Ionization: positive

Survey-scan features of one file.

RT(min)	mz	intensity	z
6.41	505.185	2.3e2	1
6.41	778.313	2.1e2	1
6.41	844.215	1.8e2	1
6.41	878.372	1.6e2	1
6.41	870.345	1.4e2	1
6.41	619.220	1.4e2	1
6.41	423.141	1.2e2	-
6.41	355.127	1.2e2	-
6.41	326.068	1.2e2	-
6.41	804.246	8.5e1	2
6.41	818.251	8.2e1	2
6.41	473.088	7.9e1	-
6.41	677.151	6.7e1	-
6.41	177.059	5.8e1	-
6.41	897.219	5.7e1	-
6.41	648.141	4.6e1	-
6.41	141.963	4.4e1	-
6.41	883.192	4.2e1	1
6.43	791.301	1.3e2	-
6.43	160.078	8.1e1	-
6.43	153.059	4.4e1	-
6.43	479.083	4.1e1	-
6.44	325.120	3.7e1	-
6.48	100.015	6.4e1	-
6.51	517.184	1.4e3	1
6.51	487.174	3.0e2	1
6.51	415.102	2.2e2	2
6.51	400.094	1.2e2	2
6.51	849.224	5.7e1	-
6.53	601.214	2.3e2	1
6.53	847.224	1.2e2	-
6.53	416.100	1.2e2	2
6.53	773.292	1.2e2	-
6.53	845.223	8.8e1	-
6.53	406.096	7.7e1	-
6.53	401.096	4.6e1	-
6.53	425.113	4.6e1	-
6.53	407.097	4.3e1	-
6.55	160.082	6.7e1	-
6.56	184.992	5.8e1	-
6.63	140.998	4.3e1	-
6.72	535.195	1.7e2	1
6.72	847.212	6.2e1	-
6.72	425.109	3.9e1	-
6.72	423.136	3.9e1	-
6.73	808.327	5.8e2	1
6.73	517.183	4.8e2	1
6.73	601.208	1.7e2	1
6.73	487.174	1.4e2	1
6.73	813.280	9.5e1	1
6.73	773.289	9.3e1	1
6.73	415.102	9.3e1	2
6.73	424.108	9.0e1	2
6.73	822.341	8.1e1	1
6.73	400.094	6.9e1	2
6.73	355.127	6.2e1	-
6.73	139.989	3.6e1	-
6.75	111.021	1.1e2	-
6.75	819.251	6.5e1	2
6.75	112.020	5.3e1	-
6.75	893.221	5.0e1	1
6.75	186.961	4.0e1	-
6.75	401.094	3.6e1	-
6.82	139.994	3.7e1	-
6.84	140.955	4.7e1	-
6.85	145.959	6.1e1	-
6.87	140.998	5.2e1	-
6.95	137.969	4.4e1	-
6.99	192.072	8.8e1	-
7.04	558.207	4.9e1	-
7.12	138.984	7.1e1	-
7.12	140.997	4.7e1	-
7.12	517.181	3.5e1	-
7.18	141.962	4.4e1	-
7.19	176.076	1.1e2	1
7.21	186.972	5.8e1	-
7.26	141.966	5.7e1	-
7.28	111.021	1.1e2	-
7.28	112.020	4.2e1	-
7.29	141.001	3.8e1	-
7.31	140.956	4.8e1	-
7.31	154.974	3.8e1	-
7.48	145.955	6.2e1	-
7.50	138.983	6.1e1	-
7.50	141.000	5.0e1	-
7.50	141.962	3.8e1	-
7.55	115.968	1.9e2	-
7.58	101.969	4.4e1	-
7.74	548.351	3.1e2	1
7.74	158.967	9.1e1	1
7.74	141.965	4.4e1	-
7.75	111.021	1.0e2	-
7.75	139.992	4.4e1	-
7.86	140.957	5.4e1	-
7.86	137.971	4.7e1	-
7.92	125.968	3.8e1	-
7.96	141.963	4.1e1	-
7.99	111.022	1.0e2	-
7.99	112.020	4.6e1	-
8.08	145.959	6.7e1	-
